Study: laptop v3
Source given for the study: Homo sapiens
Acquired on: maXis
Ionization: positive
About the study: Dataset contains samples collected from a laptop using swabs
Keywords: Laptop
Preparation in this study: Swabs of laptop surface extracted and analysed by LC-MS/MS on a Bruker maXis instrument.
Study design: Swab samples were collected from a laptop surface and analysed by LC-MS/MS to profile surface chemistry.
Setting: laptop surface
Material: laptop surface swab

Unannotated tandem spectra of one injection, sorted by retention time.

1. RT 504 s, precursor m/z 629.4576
strong (>30%): 627.4796 625.9257
medium (5-30%): 627.9066 627.1896 626.4336 625.7355 625.4645 625.4094 619.2161 615.3771 611.4026 599.1375 580.7211 561.4147 545.3592 503.3534 502.3565 491.3720 488.3268 485.3500 464.3708 377.2317 375.2607 375.2017 373.2064 327.2946 275.1684 245.1896 235.0886 233.1079 231.1886 226.9552 214.1583 191.1702 175.1737 173.1531

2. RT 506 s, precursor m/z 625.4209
strong (>30%): 625.4225 623.4590
medium (5-30%): 623.9073 622.5640 622.4536 622.3862 606.3735 603.4340 588.7956 557.4137 529.8218 503.3742 420.8816 382.9778 381.3101 371.2413 364.2106 345.2679 345.2045 343.1980 342.2850 339.3077 315.1631 252.9635 233.1765 226.9521 211.0947 197.0773 185.1314 176.1359 147.9959 139.0770 125.0992 115.1132 109.1024

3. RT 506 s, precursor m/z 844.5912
strong (>30%): 844.5802
medium (5-30%): 842.9833 842.6453 842.5832 842.4491 841.6924 841.6006 841.2128 840.6066 839.7369 830.2784 826.2722 825.5485 818.8976 818.5079 807.9825 789.1599 785.5329 775.5621 757.1680 577.0471 534.3630 531.3701 485.3874 463.2662 448.2467 434.9954 418.2421 265.9630 247.2149 226.9494 158.9641

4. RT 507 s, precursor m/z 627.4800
strong (>30%): 627.4780
medium (5-30%): 625.9253 625.4509 602.9359 602.9017 602.4341 581.1915 561.4250 559.4012 471.2573 411.3731 405.2813 375.2473 373.2067 372.2518 371.2425 347.2269 345.2015 317.1725 313.1983 311.1654 275.1456 252.8687 243.0956 211.0547 193.1552 189.1494 185.1206 182.1268 171.2195 155.0747 132.0710 111.0846
weak (<5%): 370.9742 270.0827 173.1539

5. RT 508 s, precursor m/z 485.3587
strong (>30%): 485.3549
medium (5-30%): 483.2472 465.1212 443.2252 436.2445 419.7521 351.1194 345.1938 338.0414 321.1432 262.8858 241.0009 231.1417 222.1310 205.1196 202.1259 202.0948 201.0876 174.1331 171.8836 111.0510
weak (<5%): 317.2387 264.8142

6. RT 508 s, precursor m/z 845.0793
strong (>30%): 845.0822
medium (5-30%): 842.9255 842.6645 842.5735 841.5717 831.7399 828.2029 822.9370 819.8536 808.0585 806.4990 800.5238 796.5340 795.8270 785.8503 760.5222 740.6404 723.9423 700.4858 643.6003 635.3733 559.4321 507.8585 211.1181 205.1765 200.9514 128.9518

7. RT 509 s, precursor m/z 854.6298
strong (>30%): 854.6322 852.5781 851.6210
medium (5-30%): 852.2430 852.0979 852.0211 851.5778 851.5135 834.9280 833.4384 830.6626 804.1796 796.6743 789.5554 783.5441 773.9990 743.9941 696.4548 692.0743 607.5147 598.3300 587.3583 557.3035 515.3521 492.2712 456.8382 317.1643 307.1966 253.1121 247.1116 243.9502 211.0921 193.1634 190.8708 103.0749 80.8743

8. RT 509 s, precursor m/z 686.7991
strong (>30%): 686.7971 683.4855
medium (5-30%): 684.9741 684.5253 683.9707 673.1421 667.0960 666.6723 664.1069 663.7991 660.4432 656.2287 655.7041 653.5773 642.5615 633.4885 620.4987 618.4452 616.4138 544.4032 499.3897 432.2621 431.2675 430.2612 411.3563 405.2346 403.2457 401.2355 345.2492 320.1141 319.1933 309.0361 299.9173 226.9518

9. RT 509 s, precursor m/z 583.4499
strong (>30%): 583.4529 317.1700
medium (5-30%): 581.4399 581.3110 580.4499 507.3925 505.8438 462.1453 373.2296 360.1119 345.7186 328.1984 327.2053 325.8034 319.1933 318.1744 315.2230 315.1594 314.3409 313.2022 302.1926 301.1964 257.0790 256.1489 239.1768 222.1666 213.1630 176.0355 175.0343 158.9671 156.1018 123.0921 119.0877 107.0844

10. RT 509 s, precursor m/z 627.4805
strong (>30%): 627.4801
medium (5-30%): 371.2357 345.1960
weak (<5%): 625.4670 624.6202 624.5823 624.4830 604.4308 585.5092 571.4762 562.4116 553.3063 502.8562 489.4044 483.4790 463.1934 410.0833 375.2147 373.2079 372.2406 331.2316 329.1955 321.1646 313.1987 311.2986 290.1657 272.1651 271.1622 269.2401 261.1315 243.2133 197.0829 165.0876 164.0773 135.1210 112.0550

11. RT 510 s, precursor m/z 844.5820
strong (>30%): 844.5807
medium (5-30%): 842.5677 842.1956 841.5912 226.9478
weak (<5%): 843.0711 843.0041 841.6631 840.9128 840.5657 824.7693 819.8850 819.5134 809.5234 808.5562 807.9951 792.2701 779.5137 718.3672 618.3756 469.3263 401.9312 265.9654 248.1475 177.1137 177.0952 158.9635

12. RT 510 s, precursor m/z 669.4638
strong (>30%): 669.4683
medium (5-30%): 667.7755 667.5991 667.5258 667.4865 667.4362 667.1275 667.0884 666.9343 666.8042 666.7523 666.5038 666.4909 666.4526 666.0991 665.0150 656.4428 653.9194 653.6774 653.4147 601.4278 417.2626 417.2191 415.3220 415.2917 415.2074 389.2426 365.1371 362.9213 290.2809 283.2653 283.1195 267.1753 265.9623 238.1293 226.9553

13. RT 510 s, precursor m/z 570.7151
strong (>30%): 570.7148 315.1593
medium (5-30%): 568.5848 568.4539 568.3951 567.9069 567.4601 567.4192 515.4695 507.3926 473.3532 446.2405 325.2797 319.1947 317.2237 317.1736 314.2670 296.9973 296.9355 289.1730 272.1586 265.9519 262.1705 261.1472 226.9486 176.7910 159.9666 153.1198 130.9944 128.8502 110.8751

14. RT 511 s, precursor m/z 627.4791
strong (>30%): 627.4808
medium (5-30%): 372.2432 371.2412 345.2013 313.1995
weak (<5%): 625.5038 625.4590 625.4166 611.2897 587.4595 567.1487 561.4174 557.4145 500.6645 411.3709 385.1913 373.2381 369.1951 360.2251 345.2677 343.1846 330.1864 314.1964 312.0147 311.1968 289.6814 284.2310 265.1087 256.1584 247.7841 247.0959 241.7267 199.1485 161.1282 130.0810 103.0507

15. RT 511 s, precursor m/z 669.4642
strong (>30%): 669.4643
medium (5-30%): 667.4930 667.4626 666.4822 649.1042 417.2226 226.9511 158.9670
weak (<5%): 667.9398 667.7847 667.4706 667.1121 666.2153 666.1743 653.6942 653.4268 652.5456 651.4387 648.7729 648.0980 647.4228 643.7870 641.0199 632.5242 605.3697 604.3867 587.1655 457.3318 411.2559 397.2029 389.1786 353.2429 283.2609 265.9633 243.9426 233.1171

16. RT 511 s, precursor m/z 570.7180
strong (>30%): 570.7118 317.1745 316.1575 315.1561
medium (5-30%): 568.4480 568.4044 567.8972 565.7289 552.4411 507.4014 503.2441 502.8650 430.9164 413.3718 362.9250 318.3944 312.2185 289.3025 280.9949 278.8523 273.2224 261.1511 207.0694 197.9716 162.0939 158.9618 156.9925 143.0827 142.9401

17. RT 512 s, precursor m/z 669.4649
strong (>30%): 669.4659
medium (5-30%): 226.9526
weak (<5%): 667.9543 667.5057 667.4452 666.4744 666.4528 665.4753 656.4224 655.9182 655.6929 654.1927 653.6995 652.0633 648.9086 647.7746 647.4520 647.0862 642.1030 637.9274 628.6045 511.4096 497.2709 417.2266 406.3588 402.2307 283.2603 265.9731 250.8016

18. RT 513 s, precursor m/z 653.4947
strong (>30%): 653.4953 401.2279
medium (5-30%): 651.5044 651.4350 638.9927 586.4623 550.8206 402.2366 399.2056 371.2470 356.8289 344.7285 317.1704 315.2033 105.0793
weak (<5%): 650.4692 634.0658 609.3592 471.3133 411.9823 402.1486 401.2961 401.1364 384.2319 372.2242 331.1996 329.2068 283.2697 250.9590 226.9432 213.1137 162.1800

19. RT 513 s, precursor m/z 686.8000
strong (>30%): 686.7994
medium (5-30%): 685.2903 684.5234 684.1611 683.6948 683.6257 683.5913 683.4850 683.3811 683.1160 674.2261 672.6006 667.4172 664.1076 655.0973 574.5513 556.2994 543.4387 432.2610 430.2694 429.2682 409.2824 401.2299 377.2220 342.3217 326.1626 242.9281 226.9495 203.0656 161.1333 133.0899 116.8801

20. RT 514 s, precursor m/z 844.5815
strong (>30%): 844.5851
medium (5-30%): 842.6158 842.5731 841.5920 841.5754 822.5417 820.1843 226.9496
weak (<5%): 842.2173 841.8727 841.5122 841.3745 834.5070 827.8965 827.0900 821.4548 821.1870 819.2734 818.5449 791.8438 789.1768 786.6649 748.0302 689.1273 688.6785 537.9159 524.8079 436.1160 362.9229 294.9457 231.0451 227.9509 207.1382 158.9722 118.1002

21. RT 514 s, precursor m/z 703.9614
strong (>30%): 701.4965 669.9692 669.4643 226.9532
medium (5-30%): 700.8969 700.8284 700.4830 697.6733 693.2419 690.1770 689.4481 689.1848 688.4593 687.5517 687.4370 686.4571 670.9581 670.4666 669.5717 668.9794 668.4448 653.8979 633.5126 430.9152 417.2240 365.1353 362.9247 362.2361 361.2980 334.3079 265.9644 261.1467 261.1070 251.7473 195.0975 158.9648

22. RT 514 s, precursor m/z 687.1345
strong (>30%): 687.1359 685.5054 685.4366
medium (5-30%): 684.4775 683.5074 619.4243 607.2553 429.2569 403.2443 402.2318 401.2237 226.9554
weak (<5%): 667.1811 667.0851 666.7959 654.4473 641.8916 620.4371 619.5156 585.3939 529.5293 443.3552 417.2417 416.3004 401.3012 325.2116 301.2932 294.9276 232.8896

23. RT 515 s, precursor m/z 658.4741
strong (>30%): 658.4742 402.2343 401.2270
medium (5-30%): 656.4930 656.4529 655.9597 655.4853 655.4511 654.9401 654.7471 654.4280 645.6654 642.9104 635.0826 634.7929 633.7853 633.4249 631.4745 628.6492 614.0856 612.6426 601.4312 564.3723 551.3328 411.3647 405.2210 403.3578 402.3011 401.2876 382.2386 377.2628 361.2044 243.1734 214.1599 174.1541 173.1539

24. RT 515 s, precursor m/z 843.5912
strong (>30%): 843.5892
medium (5-30%): 842.0448 841.5830 840.9299 840.5809 839.5784 834.6042 828.6859 819.8783 814.7994 814.5327 812.0620 807.5519 793.0133 789.1372 723.2255 707.4208 689.8475 645.4583 537.8945 501.3544 431.1879 430.9220 389.2767 379.2159 364.9470 356.9340 296.2368 265.9753 243.0614 226.9777 226.9505 186.1175 172.0218 158.9660 135.1325

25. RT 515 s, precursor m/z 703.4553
strong (>30%): 701.4922 669.9634 669.4675
medium (5-30%): 701.6917 701.2092 701.1281 700.9412 700.1816 682.7780 671.4786 670.9697 670.4671 663.4286 607.4038 430.9159 419.2412 417.2238 391.2448 294.9821 294.9395 269.2629 261.1475 226.9518
weak (<5%): 695.9144 690.2132 677.4727 677.1052 670.5565 669.1443 647.4352 634.4499 498.9062 362.9273 267.1720 261.1122 161.0197

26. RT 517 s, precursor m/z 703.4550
strong (>30%): 701.4941 669.9684 669.4633
medium (5-30%): 701.8270 701.7130 701.4189 701.1940 700.9365 700.7220 700.5487 700.4802 700.1220 699.4798 690.1911 679.4930 673.0340 671.1987 670.9637 670.4670 670.0409 666.9242 632.4996 561.3813 498.9089 469.9415 430.9088 365.1271 362.9224 265.9629 226.9505
weak (<5%): 690.4404 671.0740 658.1046 403.2463 401.2240 131.1402

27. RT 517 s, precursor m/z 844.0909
strong (>30%): 844.0922
medium (5-30%): 842.5871 842.2917 842.2224 841.8939 841.6211 841.5798 840.6108 840.5546 835.5815 820.8704 791.2227 777.3833 741.8318 683.0849 587.3441 449.2240 362.9303 295.2213 226.9546
weak (<5%): 833.2263 819.5285 817.8452 782.8376 773.4406 673.1217 565.0057 541.1557 510.0659 500.9050 433.2552 323.1743

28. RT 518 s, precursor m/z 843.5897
strong (>30%): 843.5927
medium (5-30%): 841.6436 841.5812 840.8674 840.6021 839.6097 839.5338 839.4949 839.1979 836.0017 819.8709 795.4576 774.1658 762.2111 699.4869 587.3488 440.7924 226.9531
weak (<5%): 839.5737 822.5385 819.5338 807.9940 806.0425 729.4163 677.4526 670.4649 644.3984 562.4140 513.0393 411.1959 367.1922 365.1982 365.1236 253.1915 209.0891 195.1031

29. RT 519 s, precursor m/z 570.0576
strong (>30%): 570.0542 568.4146 567.4667 567.4176 567.3844 566.9053 505.3792 499.4022 463.3479 442.4557 362.9275 346.2664 333.1710 317.1761 310.9061 243.1019 227.9543 226.9552 190.0449 158.9603 129.9913 98.1012 55.8933
medium (5-30%): 568.4525 568.3482 437.1343 289.1708 109.1004

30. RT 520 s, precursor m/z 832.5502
strong (>30%): 765.5685 764.5649
medium (5-30%): 830.5921 830.5753 830.0580 829.6275 829.5753 812.2018 808.2394 771.0309 767.5767 766.6503 766.5706 738.7150 726.4808 643.4808 642.1483 603.4155 600.3699 547.3057 542.4192 519.2930 517.2679 487.3279 483.2953 482.3004 462.3121 453.3046 437.2461 358.1673 348.2747 335.2174 267.1656 233.0867 136.0774 119.1029
